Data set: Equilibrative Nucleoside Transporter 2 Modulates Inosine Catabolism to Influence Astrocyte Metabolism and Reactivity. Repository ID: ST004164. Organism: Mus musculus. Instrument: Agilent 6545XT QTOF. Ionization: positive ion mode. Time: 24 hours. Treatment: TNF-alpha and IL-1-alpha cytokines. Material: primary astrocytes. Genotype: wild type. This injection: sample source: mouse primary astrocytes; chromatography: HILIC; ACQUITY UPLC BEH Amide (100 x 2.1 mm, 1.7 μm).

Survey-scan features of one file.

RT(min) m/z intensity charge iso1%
0.80 654.331 1.4e4 1 22
0.80 695.357 7.6e3 1 30
0.80 637.304 1.9e3 1 35
0.81 854.428 1.2e4 1 35
0.81 617.328 6.6e3 - -
0.81 554.175 5.2e3 1 44
0.81 589.326 2.5e3 1 52
0.81 543.342 1.7e3 - -
0.81 485.111 1.6e3 1 37
0.81 531.273 1.5e3 1 38
0.82 434.313 1.2e5 1 18
0.82 491.359 7.2e4 1 19
0.82 576.303 7.0e4 1 19
0.82 463.130 1.0e4 1 33
0.82 371.101 9.3e3 1 30
0.82 223.063 7.2e3 1 16
0.82 768.536 5.9e3 - -
0.82 581.257 5.9e3 - -
0.82 297.082 5.0e3 1 22
0.82 559.275 2.8e3 - -
0.82 281.050 2.3e3 1 32
0.82 445.119 2.2e3 1 34
0.82 167.055 2.2e3 - -
0.82 480.156 2.0e3 1 52
0.82 207.032 1.8e3 - -
0.82 590.280 1.7e3 - -
0.82 149.045 1.6e3 - -
0.83 393.287 1.1e6 1 21
0.83 376.261 5.0e5 1 20
0.83 398.241 3.4e4 1 16
0.83 473.264 4.9e3 1 27
0.84 415.211 3.3e4 1 17
0.84 432.237 1.0e4 1 18
0.84 119.086 3.8e3 1 8
0.85 368.982 2.9e3 - -
0.85 370.979 2.6e3 - -
0.85 721.926 2.1e3 - -
0.85 487.961 1.8e3 - -
0.85 288.289 1.5e3 - -
0.85 723.923 1.7e3 - -
